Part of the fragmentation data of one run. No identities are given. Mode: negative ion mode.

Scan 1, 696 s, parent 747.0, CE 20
- Weak: 255.2, 255.8, 281.2, 303.2, 341.0, 373.0, 404.9, 417.2, 419.0, 460.2, 463.0, 465.2, 475.0, 480.9, 483.0, 483.2, 562.9, 586.8, 626.9, 726.9
- Strong: 391.2, 747.4

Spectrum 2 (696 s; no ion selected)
- Weak: 411.5, 426.3, 751.6
- Strong: 762.8, 789.1

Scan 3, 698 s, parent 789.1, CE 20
- Strong: 113.0, 230.2, 281.2, 282.3, 327.2, 328.3, 420.2, 423.0, 451.2, 478.2, 479.0, 479.3, 536.9, 555.0, 564.9, 579.0, 588.8, 604.9, 629.0, 648.9, 702.4, 788.8

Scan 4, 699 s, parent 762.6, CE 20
- Weak: 303.0, 327.7, 363.1, 405.2, 433.0, 458.9, 469.0, 472.9, 559.8, 561.6, 620.9, 663.0, 716.5, 744.8
- Strong: 255.2, 283.2, 327.2, 452.2, 506.3, 597.2, 762.4, 762.9

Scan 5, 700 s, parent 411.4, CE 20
- Weak: 135.0, 332.0
- Strong: 131.1, 227.0, 235.1, 255.0, 267.0, 303.0, 305.0, 311.2, 323.0, 331.0, 351.0, 351.9, 352.0, 365.5, 371.0, 371.9, 391.0, 391.9, 411.2, 411.4

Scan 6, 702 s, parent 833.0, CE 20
- Strong: 229.0, 309.2, 361.0, 401.0, 416.9, 444.9, 454.9, 483.0, 489.0, 505.0, 528.9, 539.0, 608.9, 611.0, 624.9, 670.9, 713.0, 752.9, 792.9, 812.9, 814.9, 832.9

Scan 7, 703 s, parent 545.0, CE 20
- Weak: 305.0, 317.2, 345.0, 347.0, 357.0, 376.9, 382.9, 396.9, 399.0, 440.9
- Strong: 309.1, 341.0, 381.0, 421.0, 424.9, 444.9, 464.9, 484.9, 505.0, 524.9, 526.9, 544.9

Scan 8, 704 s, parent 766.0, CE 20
- Strong: 255.3, 303.4, 305.3, 332.1, 379.0, 386.0, 403.0, 421.9, 433.0, 561.9, 563.6, 565.5, 577.9, 601.9, 621.9, 626.0, 666.0, 685.9, 716.4, 746.1, 765.9, 766.4

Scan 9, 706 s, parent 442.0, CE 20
- Weak: 165.0, 172.1, 185.0, 205.0, 298.0, 300.1, 315.9, 320.1, 334.0, 336.0, 342.0, 358.0, 377.9, 424.0
- Strong: 163.0, 318.0, 338.0, 362.0, 382.0, 401.9, 422.0, 441.9

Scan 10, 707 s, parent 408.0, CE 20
- Weak: 171.0, 191.0, 216.0, 293.9, 300.1, 301.9, 304.0, 308.0, 318.0, 320.0, 322.1, 324.0, 328.0, 340.0, 344.0, 348.0, 388.3, 388.5, 389.9
- Strong: 368.0, 388.0, 408.0

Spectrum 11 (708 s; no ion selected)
- Strong: 408.8, 463.4, 600.6, 607.0, 862.5

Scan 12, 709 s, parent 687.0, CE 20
- Strong: 329.0, 347.0, 377.0, 379.0, 400.0, 417.0, 426.9, 453.0, 454.9, 482.9, 502.9, 507.5, 523.0, 537.0, 563.0, 566.9, 586.9, 606.9, 626.8, 638.9, 666.9, 686.9

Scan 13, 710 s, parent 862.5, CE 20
- Weak: 281.2, 283.6, 367.0, 372.9, 401.0, 475.1, 488.2, 488.8, 505.0, 506.2, 506.7, 537.9, 549.0, 552.1, 552.5, 559.0, 577.0, 618.8
- Strong: 283.2, 327.2, 419.3, 862.4

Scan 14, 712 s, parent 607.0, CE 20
- Strong: 305.1, 337.1, 343.0, 355.0, 363.0, 367.0, 382.9, 393.0, 400.9, 402.9, 403.2, 418.9, 422.9, 442.9, 486.9, 507.0, 526.9, 546.9, 566.9, 586.9, 606.9, 607.1

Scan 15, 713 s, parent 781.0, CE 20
- Strong: 339.0, 389.0, 433.0, 461.0, 472.9, 474.0, 490.9, 495.0, 497.0, 500.9, 512.9, 551.8, 557.0, 570.9, 577.0, 581.0, 596.9, 616.9, 720.9, 740.9, 760.9, 780.9

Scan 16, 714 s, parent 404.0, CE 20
- Weak: 176.1, 194.1, 216.2, 234.1, 238.0, 280.0, 298.0, 302.0, 304.0, 315.1, 316.0, 320.1, 336.0, 356.0, 386.0, 404.3
- Strong: 300.0, 324.1, 344.0, 364.0, 383.9, 404.0

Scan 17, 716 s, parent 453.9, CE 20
- Weak: 197.1, 262.0, 298.3, 306.0, 310.0, 318.0, 330.0, 334.0, 335.9, 342.0, 350.0, 354.0, 366.0, 373.9, 385.9, 388.3, 406.1
- Strong: 393.9, 408.2, 414.0, 433.9, 453.9

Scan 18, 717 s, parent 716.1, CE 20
- Weak: 254.2, 281.4, 393.9, 418.0, 431.9, 451.8, 478.2, 528.0, 596.1, 611.9, 615.9, 716.3
- Strong: 253.2, 255.2, 282.3, 716.0

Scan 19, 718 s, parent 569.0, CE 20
- Weak: 321.0, 337.0, 445.0, 489.0
- Strong: 341.0, 347.0, 365.0, 382.9, 384.9, 403.0, 405.0, 407.0, 408.9, 421.0, 424.9, 448.8, 468.8, 483.0, 508.9, 528.9, 548.9, 568.9

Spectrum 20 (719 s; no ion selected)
- Weak: 420.8, 468.1, 490.5, 614.8, 668.4, 689.4, 842.7, 989.3
- Strong: 455.7, 746.6

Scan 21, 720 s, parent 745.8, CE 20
- Weak: 283.2, 375.2, 376.0, 436.8, 441.9, 448.9, 458.0, 522.0, 537.4, 562.0, 645.9, 665.9, 685.8, 705.9, 725.8, 745.9
- Strong: 327.2, 418.2, 436.2

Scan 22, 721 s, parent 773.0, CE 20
- Weak: 283.3, 284.2, 328.2, 328.4, 401.2, 401.5, 402.2, 444.4, 451.0, 463.9, 521.0, 540.8, 628.9, 652.9, 713.4, 752.9, 772.9
- Strong: 327.2, 444.2, 445.2, 462.2, 463.2

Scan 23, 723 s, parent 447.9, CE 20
- Weak: 300.0, 302.1, 304.0, 308.0, 318.0, 320.0, 322.0, 324.0, 328.0, 340.0, 342.0, 344.0, 359.0, 364.0, 402.0
- Strong: 348.0, 360.0, 368.0, 388.0, 407.9, 427.9, 447.9

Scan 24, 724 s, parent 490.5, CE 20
- Weak: 303.0, 319.0, 323.0, 327.0, 343.0, 345.0, 347.0, 360.1, 363.0, 365.0, 387.0, 404.9, 424.9, 428.1
- Strong: 307.0, 367.0, 391.0, 410.9, 430.9, 450.9, 470.9, 490.3

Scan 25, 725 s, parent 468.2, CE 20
- Weak: 172.2, 320.0, 324.0, 337.0, 340.0, 344.0, 348.0, 350.0, 358.0, 362.0, 364.0, 368.0, 428.3
- Strong: 231.0, 304.1, 382.0, 388.0, 408.0, 427.9, 447.9, 468.0, 468.4

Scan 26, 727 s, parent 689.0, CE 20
- Weak: 418.9
- Strong: 253.2, 330.9, 353.0, 380.9, 425.0, 442.9, 459.7, 464.9, 474.1, 484.9, 500.9, 505.0, 525.0, 545.0, 548.9, 568.9, 589.0, 609.0, 628.9, 648.9, 688.9

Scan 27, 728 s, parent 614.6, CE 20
- Weak: 351.0, 371.0, 402.9, 422.9, 475.0, 508.9, 510.9
- Strong: 365.0, 391.0, 410.9, 430.9, 451.0, 470.9, 490.9, 495.0, 514.9, 534.9, 554.9, 574.9, 594.9, 614.4, 614.9

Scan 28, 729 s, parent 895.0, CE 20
- Strong: 265.0, 312.1, 314.3, 343.1, 349.0, 374.9, 401.2, 405.0, 421.1, 422.0, 423.0, 423.1, 427.0, 433.2, 457.0, 458.9, 606.9, 695.0, 730.9, 750.9, 834.8, 894.8

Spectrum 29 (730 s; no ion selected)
- Weak: 430.3, 490.3, 499.0, 507.4, 545.8, 598.8, 607.3, 663.0, 689.3, 701.6, 717.0, 747.3, 764.0, 774.3, 803.0, 839.5, 867.6, 914.3, 942.8
- Strong: 790.9, 817.1

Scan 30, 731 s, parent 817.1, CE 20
- Weak: 284.2, 303.2, 309.3, 310.2, 391.0, 419.2, 420.2, 431.0, 432.9, 463.3, 489.2, 506.3, 550.9, 552.3, 553.2, 656.9, 757.1
- Strong: 281.2, 282.3, 283.2, 771.4, 817.5

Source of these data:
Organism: Mus musculus
Mass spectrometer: ABI Sciex 5500 QTrap
Time: embryonic day 18.5
Material: embryonic eye lens
Method: precursor scan 283, negative mode, C18
Genotype: Gpx4 knockout
This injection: sample source: Eye lens tissue
Dataset: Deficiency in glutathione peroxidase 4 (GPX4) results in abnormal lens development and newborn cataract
